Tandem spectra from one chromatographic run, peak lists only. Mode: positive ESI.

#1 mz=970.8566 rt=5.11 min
{"x": [231.1665,339.1972,656.2969,441.2999,211.1403,219.0764,136.0730,344.1215,183.1460,410.2333,169.1302,86.0945,916.4435,803.3615,670.3807,292.1249,247.0695,731.4427,730.9402,258.1056,557.2994,197.1243],
 "ab": [999,689,547,539,535,472,462,462,448,416,411,405,385,383,360,322,318,311,305,297,296,275]}

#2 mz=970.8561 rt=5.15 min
{"x": [231.1660,339.1964,219.0755,211.1398,169.1310,136.0728,656.2935,410.2318,441.3000,344.1215,183.1453,803.3622,670.3815,292.1240,197.1252,783.4608,258.1044,247.0708,557.2974,730.9399,615.8599,86.0944],
 "ab": [999,750,527,469,463,440,428,428,418,392,380,341,340,332,321,311,310,309,293,286,278,277]}

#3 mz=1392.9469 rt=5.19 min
{"x": [640.3552,326.1649,641.3584,197.1253,1392.9532,169.1301,327.1708,410.1941,475.2156,323.1666,642.3637,543.3021,787.4254,491.2582,570.2867,583.3137,245.1242,395.2232,509.2599,526.2585,298.1752,638.3368],
 "ab": [999,608,401,328,235,176,136,124,123,116,116,90,88,81,78,78,73,73,64,62,62,60]}

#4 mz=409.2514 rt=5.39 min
{"x": [409.2490,407.2343,295.1499],
 "ab": [999,225,85]}

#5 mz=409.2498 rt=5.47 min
{"x": [409.2506,407.2355,295.1514],
 "ab": [999,35,26]}

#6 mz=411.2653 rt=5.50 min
{"x": [411.2651,409.2520,269.1328,351.1780,335.2125,299.1385],
 "ab": [999,434,43,24,21,21]}

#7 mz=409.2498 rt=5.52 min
{"x": [409.2490,269.1328,295.1494,270.1387,407.2285,133.0975,93.0682],
 "ab": [999,58,28,20,18,15,15]}

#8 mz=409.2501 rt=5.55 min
{"x": [409.2497,269.1325,265.1310,295.1490,309.1607,131.0007,247.1184,407.2339],
 "ab": [999,34,29,23,19,19,18,16]}

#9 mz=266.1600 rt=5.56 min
{"x": [252.0649,234.0544,206.0594,166.0286,178.0659,253.0652,139.0180,254.0607,163.0461,229.1068],
 "ab": [999,199,126,122,97,57,50,47,43,40]}

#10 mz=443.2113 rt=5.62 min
{"x": [407.2342,408.2379,443.2098,409.2380,367.1737,277.2187,351.1893],
 "ab": [999,217,205,57,42,37,35]}

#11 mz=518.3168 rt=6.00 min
{"x": [184.0707,104.1042,518.3150,449.2507,86.0940,124.9977,467.2612,500.3071,431.2371,335.2590,185.0752,258.1063,460.2150,447.1609],
 "ab": [999,227,202,125,113,94,84,56,50,41,39,28,26,24]}

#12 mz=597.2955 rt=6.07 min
{"x": [337.2689,338.2725,155.0083,261.0375,95.0838,98.9820,263.2332,173.0197,335.0728,135.1140,93.0674,109.0272,339.2771,147.1174,317.0602],
 "ab": [999,239,175,61,49,43,42,36,35,33,29,26,23,22,22]}

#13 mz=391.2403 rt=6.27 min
{"x": [391.2404,367.1684,337.2014,351.1808,369.1869,387.2035,263.2384],
 "ab": [999,84,75,62,49,40,40]}

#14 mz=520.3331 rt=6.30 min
{"x": [184.0704,520.3331,104.1049,124.9973,185.0737,502.3211,86.0951,337.2696,258.1063,503.3262,105.1089],
 "ab": [999,215,196,72,66,43,36,36,32,16,14]}

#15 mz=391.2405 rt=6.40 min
{"x": [391.2404,95.0831,109.1002,367.1647,107.0847],
 "ab": [999,40,36,30,29]}

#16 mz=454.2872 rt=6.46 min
{"x": [313.2700,314.2737,282.2761,155.0069,283.2790,239.2345,95.0844,173.0211,85.0995,257.2420,98.9823,143.1046,109.0982,337.2052,137.1308,123.1163,240.2360,127.1447,125.0951,315.2750,173.1290,353.1976],
 "ab": [999,228,146,45,40,33,26,22,21,20,18,17,15,13,13,12,11,11,11,11,11,10]}

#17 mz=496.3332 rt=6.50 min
{"x": [184.0706,104.1049,496.3316,313.2725,185.0741,124.9976,258.1060,314.2746,86.0953,478.3221,186.0750,105.1081,479.3268],
 "ab": [999,220,185,104,76,52,40,32,28,26,17,15,15]}

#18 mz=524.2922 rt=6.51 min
{"x": [339.2855,340.2886,155.0077,173.0183,352.2798,265.2511,98.9818,88.0376,106.0469,135.1144,260.0497,121.0996,341.2935,353.2811,109.0986,306.2758,266.2512,247.2373,419.2460,149.1309,475.2171,242.0445],
 "ab": [999,239,130,123,93,71,62,50,35,33,29,27,25,25,19,18,17,16,13,12,11,11]}

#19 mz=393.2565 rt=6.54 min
{"x": [393.2560,335.1845,391.2410,247.0839,353.1997,354.2006,333.1495],
 "ab": [999,133,90,62,50,48,44]}

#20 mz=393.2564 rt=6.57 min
{"x": [393.2562,335.1871,351.1533,391.2410,353.1944,333.1510,345.1907,149.0252,354.1954],
 "ab": [999,102,85,80,71,53,31,25,21]}

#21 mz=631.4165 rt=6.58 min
{"x": [335.1853,353.1953,317.1749,336.1886,354.1974,318.1791,337.1888,371.2029,595.3965,355.1947,333.1645,351.1549,337.2314,358.1974,596.3957,339.1808,357.1859],
 "ab": [999,868,191,186,162,45,35,29,28,24,22,20,17,15,15,13,11]}

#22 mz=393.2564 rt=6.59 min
{"x": [393.2570,335.1835,351.1580,391.2343,353.1917,283.1109,333.1359,345.1950,281.0976],
 "ab": [999,121,63,53,33,28,27,24,21]}

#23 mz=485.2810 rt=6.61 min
{"x": [313.2701,419.1733,437.1840,341.2925,314.2719,98.9824,155.0070,340.2903,173.0193,401.1613,339.2797,383.1462,420.1776,438.1763,442.1876],
 "ab": [999,382,351,193,161,140,91,81,78,75,73,62,55,51,49]}

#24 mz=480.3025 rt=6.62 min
{"x": [339.2849,340.2885,308.2913,309.2937,341.2933,265.2476,173.0187,155.0081,216.0598,97.0994,98.9824,135.1143,83.0840,109.0985,95.0848,121.1000,124.0135,247.2386,81.0685,123.1134,111.1151],
 "ab": [999,255,161,40,29,28,27,27,24,24,24,22,18,18,16,16,16,16,14,13,10]}

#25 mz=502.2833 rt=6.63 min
{"x": [459.2443,339.2854,475.2071,467.2921,460.2467,120.9627,476.2063,441.2326,468.3021,194.9998,379.2773,340.2928,502.2852,461.2458,477.2008],
 "ab": [999,355,181,149,130,107,86,85,77,74,69,61,46,40,38]}

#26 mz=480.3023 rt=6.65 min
{"x": [339.2849,308.2923,340.2865,95.0836,98.9822,155.0108,121.1006,419.1837,265.2508,377.1848,83.0865,341.2860],
 "ab": [999,255,246,66,60,58,48,42,40,39,38,37]}

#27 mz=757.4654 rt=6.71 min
{"x": [757.4611,757.3351],
 "ab": [999,9]}

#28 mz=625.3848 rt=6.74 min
{"x": [622.0211,625.3853,623.0234,539.9999,477.9846,558.0086,393.9675,455.9830,415.9667,475.9878,540.9983,413.9708,351.9546],
 "ab": [999,254,234,101,42,36,28,26,24,23,19,19,17]}

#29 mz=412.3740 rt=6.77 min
{"x": [312.2864,255.2286,412.3736,355.2112,313.2887,337.2006,102.0892,256.2325,272.2557,259.1197,351.1795,369.1866,338.2026,373.2232,335.1683,356.3121,352.1857,338.2987],
 "ab": [999,588,441,280,215,203,125,119,91,87,87,86,68,49,38,35,29,28]}

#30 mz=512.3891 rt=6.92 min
{"x": [312.2861,255.2278,313.2888,512.3892,123.1149,338.3033,256.2326,102.0902,81.0694,272.2585,124.1187,128.1030,339.3062,355.2032],
 "ab": [999,405,210,210,142,63,56,54,30,29,25,17,16,16]}

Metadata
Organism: Mus musculus
Acquired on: impact
Preparation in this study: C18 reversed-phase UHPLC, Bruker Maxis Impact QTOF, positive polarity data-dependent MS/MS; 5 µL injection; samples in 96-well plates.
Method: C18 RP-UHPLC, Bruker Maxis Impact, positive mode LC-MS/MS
